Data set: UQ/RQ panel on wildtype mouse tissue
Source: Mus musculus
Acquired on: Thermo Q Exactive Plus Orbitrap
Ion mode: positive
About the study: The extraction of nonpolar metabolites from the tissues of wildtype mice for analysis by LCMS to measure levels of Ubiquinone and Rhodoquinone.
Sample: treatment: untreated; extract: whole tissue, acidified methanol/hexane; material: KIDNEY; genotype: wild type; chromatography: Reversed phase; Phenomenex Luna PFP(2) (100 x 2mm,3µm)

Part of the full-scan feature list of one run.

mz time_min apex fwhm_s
838.621 9.71 1.9e4 1
886.743 9.71 1.8e4 1
834.466 9.71 5.6e4 1
848.453 9.71 5.1e4 2
724.531 9.71 4.8e4 2
954.786 9.71 4.7e4 2
781.573 9.71 4.6e4 1
927.509 9.71 4.4e4 2
631.513 9.71 4.3e4 1
877.464 9.71 4.1e4 2
929.787 9.71 3.9e4 1
884.453 9.71 3.8e4 1
988.379 9.71 3.6e4 1
603.312 9.71 3.2e4 1
867.986 9.71 3.1e4 1
763.516 9.71 3.1e4 2
747.524 9.71 3.0e4 8
816.027 9.71 2.8e4 2
818.026 9.71 2.6e4 2
864.970 9.71 2.6e4 1
696.498 9.71 2.5e4 3
866.981 9.71 2.5e4 1
625.391 9.71 2.3e4 2
995.410 9.71 2.3e4 2
629.542 9.71 2.1e4 1
647.493 9.71 2.0e4 1
637.655 9.71 1.8e4 1
862.471 9.71 6.9e4 3
762.503 9.71 6.9e4 5
887.501 9.71 6.6e4 2
795.601 9.71 6.6e4 1
833.440 9.71 6.1e4 4
746.564 9.71 5.8e4 1
804.572 9.71 5.4e4 1
807.006 9.71 3.6e4 5
837.481 9.71 3.5e4 1
601.530 9.71 3.4e4 1
852.457 9.71 3.4e4 1
868.980 9.71 2.9e4 1
898.460 9.71 2.9e4 1
985.400 9.71 2.7e4 1
716.535 9.71 2.7e4 3
900.764 9.71 2.5e4 1
983.399 9.71 2.2e4 1
846.978 9.71 2.0e4 1
639.652 9.71 2.0e4 2
891.693 9.71 2.0e4 2
603.805 9.71 1.8e4 1
858.972 9.72 3.3e4 1
613.357 9.72 3.1e4 1
796.999 9.72 3.1e4 4
869.971 9.72 3.0e4 1
822.596 9.72 2.8e4 7
613.141 9.72 1.9e4 1
835.025 9.72 1.9e4 2
647.499 9.72 1.9e4 5
620.157 9.72 1.8e4 1
796.414 9.72 4.7e4 2
974.386 9.72 4.0e4 1
732.546 9.72 3.9e4 2
623.743 9.72 3.0e4 2
860.982 9.72 2.7e4 1
730.409 9.72 2.5e4 5
689.729 9.72 2.3e4 1
842.975 9.72 2.1e4 2
874.993 9.72 2.1e4 2
978.366 9.72 7.0e4 2
968.368 9.72 4.2e4 2
937.522 9.72 4.0e4 4
762.634 9.72 4.0e4 1
960.356 9.72 3.8e4 3
631.781 9.72 3.8e4 2
614.871 9.72 3.2e4 1
948.530 9.72 2.8e4 1
841.970 9.72 2.4e4 1
843.984 9.72 2.3e4 2
731.570 9.72 2.2e4 2
649.676 9.72 2.1e4 2
924.457 9.72 2.0e4 1
894.497 9.72 5.2e4 1
606.368 9.72 4.9e4 4
622.746 9.72 4.1e4 1
972.396 9.72 3.8e4 2
900.754 9.72 2.9e4 5
648.674 9.72 2.9e4 2
797.447 9.72 2.8e4 2
984.395 9.72 2.5e4 2
958.409 9.72 2.5e4 1
989.406 9.72 2.3e4 1
884.990 9.72 2.2e4 1
971.359 9.73 5.3e4 1
809.472 9.73 4.1e4 2
977.396 9.73 3.4e4 2
604.868 9.73 3.2e4 4
874.491 9.73 3.0e4 1
976.414 9.73 2.7e4 2
647.679 9.73 2.5e4 1
839.473 9.73 2.5e4 2
658.698 9.73 2.0e4 1
612.712 9.73 1.9e4 2
614.369 9.73 5.2e4 4
632.772 9.73 4.2e4 2
969.378 9.73 4.0e4 2
663.337 9.73 3.2e4 6
699.754 9.73 2.1e4 1
636.761 9.73 1.9e4 2
690.719 9.73 1.9e4 1
996.421 9.73 1.9e4 2
691.726 9.73 1.7e4 1
889.513 9.73 4.4e4 2
605.357 9.73 4.1e4 3
906.467 9.73 3.7e4 1
992.414 9.73 2.2e4 2
928.962 9.73 2.1e4 2
805.456 9.73 2.0e4 2
657.984 9.73 1.9e4 2
686.396 9.73 1.9e4 3
844.978 9.73 1.8e4 1
636.647 9.73 1.8e4 2
613.367 9.73 3.2e4 1
975.404 9.73 2.8e4 1
919.503 9.73 2.4e4 2
850.493 9.74 3.1e4 1
859.986 9.74 2.9e4 3
915.460 9.74 2.6e4 2
892.989 9.74 2.5e4 3
994.404 9.74 1.9e4 2
698.904 9.74 6.8e4 4
605.868 9.74 4.2e4 4
684.890 9.74 3.9e4 3
969.387 9.74 3.5e4 1
600.354 9.74 3.4e4 4
920.507 9.74 3.1e4 2
832.457 9.74 2.9e4 4
779.429 9.74 2.9e4 4
967.378 9.74 2.3e4 2
929.960 9.74 2.2e4 2
937.941 9.74 2.0e4 1
864.460 9.74 6.2e4 2
607.367 9.74 4.3e4 4
855.961 9.74 3.5e4 1
870.987 9.74 3.3e4 1
864.974 9.74 3.1e4 2
860.975 9.74 3.1e4 2
845.967 9.74 2.9e4 3
881.988 9.74 2.9e4 2
795.007 9.74 2.7e4 2
889.989 9.74 2.1e4 2
906.964 9.74 2.0e4 2
613.624 9.74 2.0e4 2
601.353 9.74 1.9e4 3
756.567 9.74 5.3e4 2
970.385 9.74 5.0e4 1
843.440 9.74 4.3e4 1
697.397 9.74 4.0e4 3
938.527 9.74 3.0e4 2
874.982 9.74 2.9e4 3
849.976 9.74 2.8e4 1
847.976 9.74 2.8e4 2
863.980 9.74 2.8e4 5
840.980 9.74 2.6e4 2
936.950 9.74 2.1e4 2
839.969 9.74 1.9e4 1
996.422 9.74 1.9e4 1
987.392 9.74 1.8e4 1
788.025 9.74 1.7e4 1
871.469 9.75 6.8e4 5
845.449 9.75 5.9e4 1
841.450 9.75 3.7e4 6
850.983 9.75 2.9e4 2
982.398 9.75 2.8e4 1
790.019 9.75 2.3e4 2
603.200 9.75 2.0e4 3
799.029 9.75 1.7e4 2
879.485 9.75 6.2e4 4
849.467 9.75 5.9e4 5
884.453 9.75 5.8e4 2
875.466 9.75 5.7e4 3
873.477 9.75 4.7e4 2
600.852 9.75 4.3e4 4
914.469 9.75 4.3e4 2
857.968 9.75 3.5e4 1
869.981 9.75 3.3e4 3
931.469 9.75 3.1e4 2
707.910 9.75 3.0e4 3
896.991 9.75 2.8e4 1
607.871 9.75 2.6e4 1
886.986 9.75 2.5e4 3
882.982 9.75 2.4e4 1
872.990 9.75 2.3e4 4
912.971 9.75 2.3e4 1
632.641 9.75 2.3e4 2
926.495 9.75 6.8e4 2
886.485 9.75 6.8e4 6
912.505 9.75 6.3e4 4
844.467 9.75 5.6e4 2
929.770 9.75 5.2e4 4
883.452 9.75 5.2e4 3
802.464 9.75 5.0e4 9
854.455 9.75 4.8e4 2
865.971 9.75 4.6e4 2
877.474 9.75 4.5e4 3
888.472 9.75 4.5e4 1
858.977 9.75 3.1e4 2
859.965 9.75 3.1e4 2
614.877 9.75 3.0e4 3
902.762 9.75 3.0e4 5
811.025 9.75 2.9e4 3
851.962 9.75 2.8e4 1
902.980 9.75 2.6e4 2
839.454 9.75 2.6e4 1
729.413 9.75 2.4e4 6
808.017 9.75 2.3e4 1
915.984 9.75 2.3e4 1
898.979 9.75 2.3e4 1
887.988 9.75 2.2e4 2
787.018 9.75 2.1e4 2
778.422 9.75 2.1e4 2
707.390 9.75 2.0e4 3
796.012 9.75 2.0e4 2
798.540 9.75 6.1e4 8
874.480 9.75 5.5e4 11
852.465 9.75 5.0e4 5
906.471 9.75 4.6e4 1
613.872 9.75 3.8e4 2
934.521 9.75 3.6e4 3
840.462 9.75 3.1e4 4
883.989 9.75 2.9e4 2
862.966 9.75 2.8e4 1
918.481 9.75 2.6e4 1
870.971 9.75 2.5e4 1
804.034 9.75 2.4e4 1
817.005 9.75 2.2e4 2
721.578 9.75 1.9e4 5
780.430 9.75 1.9e4 2
613.360 9.75 1.9e4 2
746.542 9.76 6.6e4 2
730.572 9.76 5.7e4 9
911.519 9.76 5.4e4 3
872.464 9.76 4.9e4 9
814.005 9.76 4.0e4 3
856.981 9.76 3.5e4 2
920.530 9.76 3.1e4 1
855.982 9.76 3.0e4 2
778.431 9.76 2.3e4 3
736.581 9.76 6.6e4 10
853.465 9.76 5.8e4 5
916.455 9.76 4.9e4 4
855.458 9.76 4.7e4 4
873.467 9.76 4.7e4 2
954.782 9.76 4.4e4 5
830.570 9.76 4.4e4 2
905.469 9.76 3.9e4 3
792.992 9.76 3.2e4 2
955.778 9.76 3.2e4 3
793.988 9.76 3.0e4 1
828.021 9.76 3.0e4 1
844.972 9.76 2.9e4 2
853.965 9.76 2.7e4 1
847.963 9.76 2.6e4 1
848.982 9.76 2.5e4 1
733.566 9.76 2.4e4 8
684.393 9.76 2.4e4 4
798.021 9.76 2.4e4 3
706.903 9.76 2.4e4 4
708.401 9.76 2.3e4 2
891.981 9.76 2.2e4 1
886.761 9.76 2.2e4 5
903.978 9.76 2.2e4 2
903.765 9.76 2.0e4 2
604.199 9.76 1.8e4 2
781.564 9.76 5.9e4 7
851.467 9.76 5.9e4 5
880.482 9.76 5.1e4 4
862.456 9.76 5.0e4 2
732.554 9.76 5.0e4 8
718.539 9.76 3.8e4 6
915.458 9.76 3.3e4 3
607.863 9.76 2.4e4 1
895.985 9.76 2.0e4 1
689.921 9.76 1.9e4 2
815.691 9.76 6.3e4 2
850.471 9.76 6.0e4 11
878.478 9.76 5.1e4 2
804.585 9.76 4.3e4 3
876.487 9.76 4.1e4 2
725.525 9.76 3.7e4 9
879.984 9.76 2.9e4 2
817.022 9.76 2.6e4 4
882.969 9.76 2.3e4 1
602.199 9.76 2.2e4 2
797.014 9.76 2.1e4 3
781.568 9.77 5.6e4 3
817.588 9.77 4.9e4 3
799.548 9.77 4.2e4 5
968.501 9.77 3.2e4 3
829.015 9.77 2.2e4 3
969.475 9.77 2.1e4 1
784.005 9.77 2.0e4 2
882.470 9.77 4.9e4 1
889.573 9.77 3.6e4 1
805.020 9.77 3.5e4 4
799.537 9.77 3.5e4 4
751.544 9.77 2.5e4 4
851.985 9.77 2.3e4 2
699.906 9.77 2.2e4 4
845.981 9.77 2.0e4 2
706.404 9.77 1.8e4 5
800.527 9.77 1.8e4 1
940.460 9.77 6.3e4 5
906.476 9.77 5.6e4 1
731.583 9.77 2.9e4 3
850.991 9.77 2.5e4 1
815.011 9.77 2.2e4 2
967.493 9.77 2.1e4 1
641.360 9.77 2.0e4 2
860.454 9.78 6.4e4 1
917.458 9.78 4.3e4 2
939.464 9.78 4.1e4 9
904.589 9.78 4.1e4 1
920.509 9.78 2.7e4 1
606.553 9.78 2.3e4 10
799.670 9.78 2.1e4 11
783.993 9.78 2.1e4 1
819.029 9.78 2.0e4 3
820.024 9.78 2.0e4 2
813.016 9.78 1.9e4 4
759.436 9.78 4.6e4 4
862.437 9.78 3.9e4 1
829.559 9.78 3.6e4 2
716.521 9.78 3.1e4 7
726.521 9.78 2.9e4 6
968.486 9.78 2.3e4 2
880.979 9.78 2.2e4 1
794.000 9.78 2.1e4 1
697.401 9.78 2.1e4 1
843.968 9.78 2.0e4 2
707.380 9.78 1.9e4 2
862.982 9.78 1.8e4 2
605.866 9.78 1.7e4 1
925.510 9.78 6.8e4 9
764.234 9.78 4.2e4 16
764.294 9.78 4.0e4 5
853.481 9.78 3.9e4 2
934.539 9.78 3.4e4 2
824.467 9.78 3.0e4 1
949.519 9.78 2.7e4 2
673.482 9.78 2.5e4 7
705.577 9.78 2.3e4 4
689.416 9.78 2.3e4 2
935.520 9.78 2.0e4 1
840.439 9.78 1.9e4 14
614.866 9.78 1.9e4 1
958.503 9.78 1.8e4 1
605.548 9.79 5.8e4 13
763.499 9.79 3.6e4 6
929.471 9.79 2.3e4 1
806.008 9.79 2.2e4 2
696.497 9.79 1.8e4 4
619.310 9.79 3.7e4 5
991.401 9.79 2.8e4 1
989.396 9.79 2.7e4 1
804.575 9.79 3.8e4 1
823.452 9.79 3.4e4 1
825.477 9.79 2.5e4 1
919.504 9.79 2.4e4 2
814.682 9.79 6.1e4 16
912.558 9.79 3.9e4 1
891.456 9.80 4.5e4 7
906.460 9.80 4.4e4 1
720.561 9.80 4.1e4 17
931.465 9.80 2.9e4 2
797.599 9.80 3.9e4 8
602.520 9.80 3.2e4 11
842.442 9.80 3.1e4 8
655.565 9.80 2.5e4 10
609.523 9.80 2.3e4 3
884.532 9.80 6.1e4 1
901.452 9.80 3.3e4 1
933.544 9.80 2.7e4 1
830.430 9.80 2.0e4 1
902.438 9.80 3.5e4 2
839.434 9.80 1.9e4 5
823.428 9.81 2.5e4 1
871.454 9.81 2.3e4 1
862.416 9.82 6.5e4 6
983.301 9.82 1.8e4 4
852.449 9.82 2.9e4 1
939.481 9.82 3.6e4 4
824.452 9.82 3.4e4 6
913.430 9.82 2.6e4 3
967.500 9.82 1.8e4 1
863.420 9.82 3.5e4 5
799.537 9.82 2.6e4 4
914.459 9.82 1.9e4 4
980.307 9.82 1.8e4 2
823.443 9.82 1.8e4 2
630.549 9.83 6.4e4 15
830.404 9.83 2.6e4 3
890.606 9.83 1.8e4 4
